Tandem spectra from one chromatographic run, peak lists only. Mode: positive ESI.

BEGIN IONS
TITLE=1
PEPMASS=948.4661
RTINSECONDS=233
169.096 25
201.118 13
227.067 34
240.137 16
245.078 40
258.148 13
284.119 12
288.118 18
301.152 28
316.114 100
317.117 19
387.152 55
388.161 21
819.230 12
END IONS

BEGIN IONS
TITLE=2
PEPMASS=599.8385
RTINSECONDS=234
110.070 49
127.085 77
129.103 48
136.073 58
141.064 62
155.082 83
169.096 55
187.069 49
209.104 55
248.160 100
413.200 52
492.292 53
492.795 49
526.290 68
END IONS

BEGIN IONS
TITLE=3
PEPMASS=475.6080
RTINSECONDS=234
112.104 28
120.078 27
129.102 78
130.089 29
136.073 45
159.089 34
159.112 100
173.125 50
175.118 51
185.165 29
187.106 50
190.093 28
213.089 32
358.207 50
END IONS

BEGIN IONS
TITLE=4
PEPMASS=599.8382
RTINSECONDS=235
127.085 52
141.065 40
147.112 41
155.082 72
159.077 36
169.132 46
197.128 34
198.086 44
217.082 39
248.159 100
413.203 40
492.290 57
492.793 36
526.288 37
END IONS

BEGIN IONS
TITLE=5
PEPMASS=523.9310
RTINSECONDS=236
110.070 100
120.080 88
129.101 41
130.084 32
136.077 27
147.111 34
166.062 27
173.129 33
175.118 23
200.141 39
215.105 28
235.120 32
404.165 27
476.718 24
END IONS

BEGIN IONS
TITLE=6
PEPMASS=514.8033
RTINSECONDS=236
110.070 55
129.066 28
129.100 100
130.051 27
136.073 32
153.099 29
159.074 26
185.091 40
201.091 31
215.139 31
217.087 28
230.156 27
274.123 30
283.147 32
END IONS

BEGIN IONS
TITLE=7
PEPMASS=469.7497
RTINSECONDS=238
110.070 90
120.080 75
129.101 25
141.100 27
147.112 18
169.096 32
176.106 25
181.107 25
209.102 32
223.155 22
280.138 100
281.144 21
308.173 21
393.222 33
END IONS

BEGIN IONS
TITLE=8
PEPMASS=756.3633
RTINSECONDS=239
110.071 91
129.101 17
136.075 50
164.080 12
173.092 12
181.105 12
187.068 18
209.100 32
258.108 30
546.787 17
699.820 12
720.849 12
742.359 12
756.365 100
END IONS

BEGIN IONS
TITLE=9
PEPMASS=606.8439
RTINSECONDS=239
110.070 51
127.087 67
129.100 73
136.074 100
147.111 43
155.081 71
159.088 55
217.080 39
222.090 54
248.159 58
261.156 40
267.113 61
492.293 41
492.792 42
END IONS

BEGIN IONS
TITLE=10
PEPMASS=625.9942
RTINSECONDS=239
110.069 4
129.102 5
280.142 4
331.953 6
395.967 5
456.991 5
476.989 7
478.990 6
540.004 6
541.007 11
542.008 4
622.025 19
623.031 100
624.034 32
END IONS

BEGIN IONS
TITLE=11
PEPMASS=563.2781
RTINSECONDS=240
110.071 75
129.102 53
159.076 100
170.057 25
187.072 48
187.143 27
201.125 25
209.103 40
209.140 27
216.098 41
287.136 45
308.169 33
370.170 27
441.205 25
END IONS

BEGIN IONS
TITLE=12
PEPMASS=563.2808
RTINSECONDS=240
110.071 51
120.080 35
129.101 100
136.077 23
159.076 86
175.117 28
187.068 35
209.103 38
209.137 22
216.098 24
287.131 37
300.149 31
370.171 41
441.209 24
END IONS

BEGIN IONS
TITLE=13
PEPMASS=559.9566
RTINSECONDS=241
110.071 17
120.080 100
129.102 59
130.104 20
136.074 17
147.115 17
159.093 16
186.089 19
198.124 17
209.096 24
218.116 18
240.133 21
277.121 27
315.162 48
END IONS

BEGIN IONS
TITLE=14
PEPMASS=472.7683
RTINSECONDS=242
101.070 66
110.069 48
120.080 76
129.100 47
169.133 79
175.117 52
197.131 37
203.117 36
231.113 53
232.139 37
242.149 41
248.138 45
411.231 49
428.258 100
END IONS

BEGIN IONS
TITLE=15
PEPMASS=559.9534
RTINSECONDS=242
110.072 29
120.079 100
129.103 53
130.086 29
136.076 48
169.059 27
201.085 27
201.120 48
213.085 42
226.153 39
273.120 27
313.191 30
315.164 42
339.199 33
END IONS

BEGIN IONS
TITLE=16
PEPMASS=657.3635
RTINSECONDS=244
110.071 4
120.080 4
129.102 5
136.077 3
157.097 4
171.072 4
187.145 4
217.086 4
228.134 3
253.094 3
263.092 3
296.139 4
302.171 4
657.366 100
END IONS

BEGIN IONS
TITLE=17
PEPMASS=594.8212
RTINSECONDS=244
129.103 22
136.075 14
143.116 19
155.117 30
171.110 12
175.120 13
200.138 100
201.144 16
228.132 35
229.134 14
244.130 15
299.169 15
419.228 26
534.244 15
END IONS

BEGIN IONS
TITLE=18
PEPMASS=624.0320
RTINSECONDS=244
393.970 4
413.975 2
415.972 2
455.986 3
475.992 3
477.989 5
540.004 14
558.015 5
622.029 100
624.031 2
END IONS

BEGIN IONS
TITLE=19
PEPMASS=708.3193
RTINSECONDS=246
120.079 100
121.082 18
175.119 36
176.106 54
217.081 35
221.128 49
245.076 31
249.120 36
338.182 39
346.135 19
374.116 20
451.265 23
580.305 20
695.334 38
END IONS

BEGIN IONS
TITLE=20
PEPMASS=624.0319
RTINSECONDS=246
393.969 3
413.976 2
455.985 3
475.992 4
477.988 5
540.005 13
558.015 5
622.029 100
624.032 2
END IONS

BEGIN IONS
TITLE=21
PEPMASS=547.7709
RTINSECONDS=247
127.050 29
129.102 100
136.075 85
145.060 25
173.054 61
186.123 67
201.126 31
216.095 20
226.151 21
235.140 24
288.082 97
299.210 25
401.166 22
462.267 36
END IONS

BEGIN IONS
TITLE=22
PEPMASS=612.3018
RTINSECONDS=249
110.071 31
120.080 17
129.101 7
136.075 23
147.112 7
166.061 11
192.101 8
207.124 10
235.118 27
237.123 100
238.126 13
246.181 7
265.117 27
589.327 9
END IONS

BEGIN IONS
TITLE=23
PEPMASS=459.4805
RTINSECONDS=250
110.071 100
120.080 48
130.085 15
136.075 95
147.112 14
166.060 19
174.091 10
192.102 12
207.123 15
235.118 38
237.123 48
257.139 15
285.134 14
400.160 13
END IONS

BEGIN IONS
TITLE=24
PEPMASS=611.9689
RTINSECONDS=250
110.070 28
120.080 18
136.074 19
147.112 11
166.060 11
192.100 12
207.123 12
235.118 32
237.123 100
238.125 16
246.180 9
257.137 8
265.117 28
285.134 8
END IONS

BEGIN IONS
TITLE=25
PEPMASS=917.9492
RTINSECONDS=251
120.081 27
129.100 31
136.074 33
235.118 47
236.126 27
237.123 86
265.119 80
356.228 22
382.182 23
663.332 32
711.856 73
712.362 43
785.881 41
917.953 100
END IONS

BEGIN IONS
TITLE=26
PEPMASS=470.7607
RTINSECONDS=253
120.080 100
121.083 11
129.101 8
130.086 6
147.112 11
171.112 7
181.097 10
199.107 7
207.112 12
230.149 8
233.164 22
248.160 19
349.207 7
446.259 18
END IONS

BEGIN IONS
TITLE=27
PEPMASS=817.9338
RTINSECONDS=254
169.098 29
183.147 50
211.142 49
213.089 46
241.083 58
259.092 35
282.179 57
342.131 100
360.139 32
413.165 88
431.176 59
444.240 65
612.333 65
613.340 27
END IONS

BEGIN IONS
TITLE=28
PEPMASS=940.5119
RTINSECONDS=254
120.080 7
204.088 11
233.166 9
248.160 12
249.159 6
261.156 9
282.145 6
330.178 11
428.246 14
446.259 52
447.263 15
448.263 7
680.357 11
940.509 100
END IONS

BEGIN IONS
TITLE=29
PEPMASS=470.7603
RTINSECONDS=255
120.080 100
121.082 13
129.101 12
147.112 14
171.111 8
181.096 10
185.093 7
199.109 8
207.112 21
230.148 10
233.164 21
248.159 23
282.141 12
446.261 14
END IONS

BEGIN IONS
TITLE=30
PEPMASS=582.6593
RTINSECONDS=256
120.079 32
129.102 51
130.049 23
130.084 26
147.114 21
173.129 20
185.164 100
199.108 41
213.159 64
227.102 43
240.132 18
262.138 36
263.143 19
558.014 28
END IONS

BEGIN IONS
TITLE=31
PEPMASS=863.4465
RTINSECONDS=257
173.128 100
183.149 20
201.122 80
211.144 31
243.109 19
254.149 16
272.160 36
276.118 15
325.189 31
326.187 15
373.207 28
453.238 16
770.646 14
781.412 14
END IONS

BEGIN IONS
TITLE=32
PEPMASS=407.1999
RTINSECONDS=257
104.054 13
110.069 12
120.079 100
129.098 27
130.083 19
143.081 13
147.112 21
155.081 28
177.102 20
207.110 17
212.120 10
239.079 9
274.155 12
351.203 19
END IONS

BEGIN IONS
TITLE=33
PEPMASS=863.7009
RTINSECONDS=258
129.103 20
141.066 23
167.082 20
173.127 100
183.148 40
201.122 88
212.103 20
243.106 24
272.160 76
297.162 21
325.192 21
327.211 21
373.207 42
453.239 30
END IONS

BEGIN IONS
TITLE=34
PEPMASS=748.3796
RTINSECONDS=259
102.053 26
129.100 54
130.105 34
147.111 24
155.080 35
172.109 37
197.128 27
203.102 100
207.132 25
226.118 31
254.116 23
311.134 34
564.267 28
622.026 24
END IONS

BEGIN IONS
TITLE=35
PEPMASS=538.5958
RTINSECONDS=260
110.070 100
120.080 66
136.075 37
155.081 32
155.125 22
169.097 26
172.107 23
175.117 25
183.146 28
250.161 30
304.157 23
325.187 26
382.230 22
526.244 24
END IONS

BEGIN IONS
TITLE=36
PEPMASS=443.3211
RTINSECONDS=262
110.068 24
120.078 15
129.101 19
132.079 15
136.060 15
159.092 15
183.075 17
185.165 18
199.178 100
213.088 16
213.161 15
217.151 22
227.175 63
228.179 16
END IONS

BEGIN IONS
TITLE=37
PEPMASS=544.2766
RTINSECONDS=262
120.080 73
130.086 33
147.112 30
158.095 30
171.111 26
181.096 25
203.116 74
248.159 73
267.116 97
282.141 27
295.111 36
330.179 23
344.195 27
446.259 100
END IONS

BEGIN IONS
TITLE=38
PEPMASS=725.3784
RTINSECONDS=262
98.058 31
126.054 36
129.102 38
136.077 29
175.119 33
183.148 69
195.110 37
200.139 100
211.141 39
228.138 33
325.187 55
514.584 28
579.620 28
675.312 25
END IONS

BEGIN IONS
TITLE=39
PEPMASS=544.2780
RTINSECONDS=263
120.079 49
129.102 20
147.112 32
158.095 32
175.085 22
203.117 100
207.112 22
231.111 24
248.160 47
267.116 66
282.145 28
349.206 26
408.192 23
446.259 80
END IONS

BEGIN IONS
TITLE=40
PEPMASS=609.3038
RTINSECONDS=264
110.070 32
120.080 100
129.102 47
156.075 44
175.118 21
177.101 86
186.084 24
187.068 23
199.108 23
201.124 22
205.097 58
255.141 30
257.121 22
262.114 31
END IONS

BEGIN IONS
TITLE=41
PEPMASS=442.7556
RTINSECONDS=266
127.085 20
129.101 46
130.085 17
143.081 39
155.081 21
173.128 16
183.113 40
191.084 35
200.136 20
201.121 100
213.088 46
226.156 24
229.116 29
344.132 19
END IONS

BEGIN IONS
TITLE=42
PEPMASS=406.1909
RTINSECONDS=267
110.070 82
120.080 33
136.074 100
137.076 28
156.078 19
159.092 16
192.101 51
207.121 32
235.119 28
237.123 35
238.122 22
303.143 38
305.147 18
400.201 21
END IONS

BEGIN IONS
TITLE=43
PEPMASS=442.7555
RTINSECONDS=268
127.086 18
129.102 76
143.080 29
147.109 20
155.083 22
173.127 32
183.111 28
185.090 29
201.124 100
213.087 40
226.156 33
229.120 24
343.161 22
382.244 36
END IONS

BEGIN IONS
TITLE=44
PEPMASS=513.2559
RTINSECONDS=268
104.051 22
110.071 27
120.080 100
129.099 34
155.080 23
165.099 25
173.091 28
175.120 48
201.084 20
201.126 19
213.083 20
229.120 27
235.106 20
301.180 19
END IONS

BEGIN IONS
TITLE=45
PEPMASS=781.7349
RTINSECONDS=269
130.050 41
143.083 41
147.075 53
169.097 44
214.119 76
240.133 36
285.153 100
311.171 64
354.218 39
356.193 59
427.227 53
453.240 48
498.269 48
569.306 47
END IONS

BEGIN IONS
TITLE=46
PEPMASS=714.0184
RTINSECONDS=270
112.087 42
120.081 78
129.100 64
185.090 42
189.086 60
201.119 47
217.079 91
226.160 46
235.109 62
245.077 48
249.122 78
332.109 100
350.134 53
612.378 46
END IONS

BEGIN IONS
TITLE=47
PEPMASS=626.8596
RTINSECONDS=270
110.070 13
120.080 42
129.099 13
147.114 13
187.105 15
201.122 20
233.164 37
244.128 14
254.159 16
261.159 22
262.116 14
623.028 31
624.034 100
625.035 21
END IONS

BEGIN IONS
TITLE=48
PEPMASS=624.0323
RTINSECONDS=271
331.951 2
393.971 5
413.977 2
455.986 3
475.992 4
477.988 6
540.004 13
558.016 5
622.029 100
624.031 2
END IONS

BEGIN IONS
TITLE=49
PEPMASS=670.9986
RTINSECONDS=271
104.050 24
110.071 53
120.079 31
129.101 35
136.073 100
157.132 27
159.089 40
173.092 37
181.106 26
186.122 24
592.709 23
623.031 54
624.030 27
670.991 26
END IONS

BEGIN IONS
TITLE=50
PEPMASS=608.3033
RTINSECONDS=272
110.070 33
120.080 67
129.101 20
166.061 12
171.112 100
191.116 24
197.126 18
209.103 16
214.156 13
242.148 33
251.153 24
286.137 12
384.187 22
455.225 16
END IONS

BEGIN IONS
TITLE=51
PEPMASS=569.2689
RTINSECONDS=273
110.071 46
120.079 28
129.100 23
136.075 62
137.080 19
187.106 11
192.102 13
195.087 12
212.112 12
229.117 28
235.117 24
237.123 100
238.126 14
265.117 13
END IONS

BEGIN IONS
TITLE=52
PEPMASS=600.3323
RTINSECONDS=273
104.050 45
110.072 43
120.078 86
129.102 100
130.085 38
143.117 33
169.137 33
171.113 56
201.122 40
258.146 31
260.197 32
357.214 31
366.176 54
469.306 30
END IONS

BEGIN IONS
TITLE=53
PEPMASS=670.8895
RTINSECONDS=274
129.100 92
136.073 28
186.126 39
201.121 28
213.084 37
229.155 100
273.121 32
297.157 29
315.166 30
323.168 33
372.184 46
386.207 42
622.026 42
623.031 66
END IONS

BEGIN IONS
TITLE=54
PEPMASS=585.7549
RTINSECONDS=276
110.068 13
120.079 41
129.065 19
129.102 19
159.093 15
166.085 100
167.091 16
187.107 16
207.113 33
244.092 15
253.118 62
340.121 13
358.132 13
558.017 12
END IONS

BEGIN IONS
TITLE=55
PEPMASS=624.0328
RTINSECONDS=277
393.970 4
413.976 2
415.970 2
455.988 3
475.994 4
477.989 6
540.005 14
558.017 5
622.029 100
624.033 2
END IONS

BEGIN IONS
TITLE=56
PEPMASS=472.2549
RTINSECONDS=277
120.079 28
127.049 13
133.083 24
167.116 14
201.121 22
208.103 13
210.127 14
217.130 16
252.143 14
298.138 17
310.156 14
361.253 13
469.243 16
472.255 100
END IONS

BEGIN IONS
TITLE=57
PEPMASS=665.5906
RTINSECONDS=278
102.054 5
110.069 5
115.086 5
116.069 5
120.079 10
127.087 5
129.102 10
187.107 8
200.138 5
237.120 5
284.130 6
540.003 6
622.027 100
623.026 18
END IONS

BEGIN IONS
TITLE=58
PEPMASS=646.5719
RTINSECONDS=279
110.069 60
120.080 72
129.101 67
130.062 41
132.077 42
169.132 37
171.111 47
173.126 33
206.101 41
207.112 53
233.162 53
251.119 100
261.160 33
279.116 35
END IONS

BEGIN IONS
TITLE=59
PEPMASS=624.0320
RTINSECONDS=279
331.951 2
393.969 4
415.972 2
455.986 3
475.992 3
477.988 5
540.005 13
558.016 5
622.029 100
624.031 2
END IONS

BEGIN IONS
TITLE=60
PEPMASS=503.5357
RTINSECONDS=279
127.085 58
129.101 100
155.079 58
169.133 73
171.113 28
175.120 36
189.085 30
197.128 58
215.140 40
217.080 60
230.148 60
284.156 29
330.163 61
413.201 31
END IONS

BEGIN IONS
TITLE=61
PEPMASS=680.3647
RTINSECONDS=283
129.101 67
131.080 56
159.079 98
173.092 47
186.123 100
201.122 49
214.116 66
233.113 44
258.145 55
341.180 46
372.201 50
412.220 49
430.226 51
472.260 38
END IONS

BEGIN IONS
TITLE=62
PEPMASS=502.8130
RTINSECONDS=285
102.067 24
110.072 20
124.081 26
133.086 100
134.087 23
142.084 21
144.075 26
155.081 26
175.116 20
177.113 35
215.115 17
217.086 19
219.125 19
221.136 21
END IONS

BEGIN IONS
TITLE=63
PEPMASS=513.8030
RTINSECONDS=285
110.069 25
129.101 100
133.084 93
144.077 57
159.080 27
166.086 24
171.114 23
177.110 56
235.117 41
254.148 27
265.111 23
350.180 23
383.193 21
507.274 26
END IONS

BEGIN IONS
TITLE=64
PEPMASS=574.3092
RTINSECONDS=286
129.102 63
130.064 27
132.080 22
159.090 100
166.060 31
186.121 33
199.082 23
209.139 28
220.107 37
227.100 22
237.133 71
251.152 23
350.218 31
382.208 24
END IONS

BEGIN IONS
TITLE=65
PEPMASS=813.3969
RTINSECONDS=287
105.065 25
110.070 27
156.076 41
213.087 32
216.098 100
240.096 18
256.137 19
284.127 21
344.156 45
345.153 19
380.167 35
381.179 27
397.221 18
605.276 33
END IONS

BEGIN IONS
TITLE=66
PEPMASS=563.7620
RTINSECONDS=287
110.070 25
120.079 12
129.102 13
136.074 27
192.099 19
207.120 15
235.118 29
237.123 100
238.126 22
257.142 12
265.117 17
285.133 14
400.160 14
497.212 17
END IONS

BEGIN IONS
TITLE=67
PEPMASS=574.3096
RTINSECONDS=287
110.069 53
129.102 100
134.045 30
159.091 100
166.064 29
186.123 48
220.107 42
227.101 43
237.133 93
350.218 45
380.197 41
451.268 38
497.278 35
568.315 32
END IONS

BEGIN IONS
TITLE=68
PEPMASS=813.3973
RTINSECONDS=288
101.069 22
105.064 33
110.071 29
156.076 47
199.071 19
213.087 37
216.097 100
233.122 20
256.143 26
257.126 19
284.129 28
344.153 31
548.257 20
605.280 22
END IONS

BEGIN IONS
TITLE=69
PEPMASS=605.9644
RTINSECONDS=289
110.070 78
120.080 80
129.101 47
136.075 100
166.059 37
195.087 32
230.153 23
235.119 68
237.123 33
243.135 24
265.118 25
285.133 32
441.199 23
589.258 25
END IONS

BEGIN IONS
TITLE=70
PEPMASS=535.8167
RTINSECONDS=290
120.081 74
133.085 68
144.076 100
166.090 56
171.079 36
177.110 99
183.087 22
187.105 27
201.124 34
233.160 36
331.170 22
347.135 22
479.245 38
513.786 23
END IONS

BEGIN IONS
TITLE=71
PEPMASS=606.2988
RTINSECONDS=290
110.070 100
120.081 72
129.101 89
136.075 44
175.118 46
181.133 35
183.108 38
237.121 58
247.143 33
282.124 38
283.138 34
441.192 40
481.214 35
497.212 33
END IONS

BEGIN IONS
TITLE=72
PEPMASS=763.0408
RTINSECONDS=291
110.071 27
120.080 100
129.101 28
213.086 26
226.154 35
229.114 32
235.105 35
267.148 84
268.150 26
284.125 37
295.144 45
320.122 38
471.324 28
642.399 31
END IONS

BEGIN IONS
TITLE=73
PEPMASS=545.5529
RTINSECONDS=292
102.068 39
124.080 36
129.101 40
133.085 100
155.099 37
159.091 85
166.088 35
170.059 50
171.111 39
177.112 77
186.121 62
220.107 51
237.133 68
350.217 44
END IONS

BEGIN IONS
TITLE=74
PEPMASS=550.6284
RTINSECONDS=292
110.072 16
120.078 31
129.101 31
133.086 80
136.075 16
144.075 51
158.093 16
166.087 25
173.128 24
177.110 100
217.078 14
221.141 20
348.166 14
463.250 20
END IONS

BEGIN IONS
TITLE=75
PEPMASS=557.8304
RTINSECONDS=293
102.068 10
124.080 11
129.101 23
133.084 100
134.086 17
144.076 62
146.094 12
159.086 16
166.091 28
175.091 11
177.111 83
178.119 15
188.101 22
221.137 16
END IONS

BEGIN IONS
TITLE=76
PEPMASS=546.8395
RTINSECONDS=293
102.066 28
110.074 22
124.080 38
129.101 48
133.084 100
144.076 24
159.090 52
166.060 22
170.057 23
175.093 20
177.111 100
186.122 21
221.137 40
471.274 24
END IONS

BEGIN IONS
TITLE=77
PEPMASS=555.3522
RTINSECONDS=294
110.074 26
120.079 51
129.101 20
132.079 20
133.085 91
136.075 19
141.063 26
157.132 20
159.090 19
166.056 20
166.086 21
177.110 100
188.100 35
229.108 19
END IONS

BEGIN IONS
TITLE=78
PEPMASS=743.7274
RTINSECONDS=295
129.101 33
131.080 35
159.079 49
173.092 28
186.124 35
258.145 37
341.180 24
412.217 41
416.260 30
430.229 28
543.311 23
602.325 22
659.345 100
660.349 42
END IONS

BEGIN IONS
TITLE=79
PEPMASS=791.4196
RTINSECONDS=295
110.070 21
129.101 43
159.089 27
166.060 44
209.139 28
220.106 40
237.134 100
238.139 19
251.147 17
350.217 30
416.262 19
451.263 31
659.345 54
758.414 20
END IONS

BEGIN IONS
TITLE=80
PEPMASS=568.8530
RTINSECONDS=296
102.066 25
120.079 100
124.080 19
129.101 26
133.086 89
134.088 10
144.076 20
155.098 12
166.089 13
175.117 13
177.111 56
191.117 22
221.137 16
235.107 19
END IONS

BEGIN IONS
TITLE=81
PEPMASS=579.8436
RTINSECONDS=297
102.066 11
120.080 16
129.100 16
133.085 100
144.076 62
155.099 20
166.089 34
175.095 16
177.111 54
188.102 28
210.116 15
221.137 24
265.164 14
331.172 17
END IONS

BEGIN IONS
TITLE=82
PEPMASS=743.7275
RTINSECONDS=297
120.079 41
129.102 88
159.080 76
186.126 54
199.108 51
201.122 42
214.120 46
230.154 43
258.144 77
286.175 41
412.214 45
602.321 43
659.343 100
660.348 48
END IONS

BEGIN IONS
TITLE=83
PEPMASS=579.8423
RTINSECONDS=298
110.072 36
116.076 35
126.052 41
129.102 79
130.086 36
133.085 100
143.080 43
144.079 39
147.110 38
176.124 48
201.117 55
221.135 33
285.136 52
446.270 40
END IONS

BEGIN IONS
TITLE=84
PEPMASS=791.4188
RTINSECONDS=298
110.071 53
129.101 51
136.074 22
159.090 50
166.059 39
209.137 23
215.140 23
220.109 27
223.160 28
237.134 100
350.218 47
352.196 24
451.264 39
659.345 39
END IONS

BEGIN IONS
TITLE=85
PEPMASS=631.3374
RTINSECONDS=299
110.069 50
120.079 40
129.101 73
159.090 100
166.062 36
186.121 42
187.112 34
214.118 36
217.079 35
220.106 36
237.134 63
350.220 34
416.260 31
451.265 43
END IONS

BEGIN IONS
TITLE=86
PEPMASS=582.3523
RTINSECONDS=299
102.066 63
111.074 13
117.088 7
124.079 36
129.102 11
131.068 17
133.085 100
146.093 25
147.111 8
155.099 21
168.104 11
175.122 8
177.111 50
215.135 9
END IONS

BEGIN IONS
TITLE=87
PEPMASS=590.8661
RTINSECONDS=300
102.067 22
124.080 33
129.101 10
133.085 100
134.088 10
144.077 42
146.091 15
155.098 19
166.089 16
177.111 80
201.122 9
221.136 16
309.184 13
347.164 9
END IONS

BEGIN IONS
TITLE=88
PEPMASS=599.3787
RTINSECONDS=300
102.065 16
110.070 20
124.079 21
131.070 20
133.085 100
136.074 17
144.076 51
155.100 14
166.090 37
177.111 73
188.102 27
221.137 19
243.122 15
523.270 14
END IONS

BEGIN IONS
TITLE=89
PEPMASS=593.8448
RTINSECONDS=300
102.067 27
110.072 22
129.102 27
133.085 100
136.076 22
144.077 41
150.057 17
159.095 15
166.089 40
177.111 81
188.101 26
201.120 18
245.078 16
438.281 21
END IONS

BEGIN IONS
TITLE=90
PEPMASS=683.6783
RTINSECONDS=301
110.071 40
120.079 100
141.065 33
157.131 30
169.132 34
171.110 46
175.117 59
187.071 33
207.113 41
242.151 30
271.172 47
446.268 45
478.230 35
622.026 33
END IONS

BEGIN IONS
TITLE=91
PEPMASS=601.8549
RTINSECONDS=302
102.066 14
110.069 18
120.080 14
124.080 13
129.100 19
133.084 100
146.093 21
155.097 42
157.133 9
169.096 10
173.128 10
177.111 27
235.102 11
241.088 10
END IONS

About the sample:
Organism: Homo sapiens
Acquired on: maXis
Preparation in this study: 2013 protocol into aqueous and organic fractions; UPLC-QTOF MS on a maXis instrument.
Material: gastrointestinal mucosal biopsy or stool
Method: aqueous extract, maXis
Dataset: Human dataset
Tags: Human, Gastrointestinal tract
Repository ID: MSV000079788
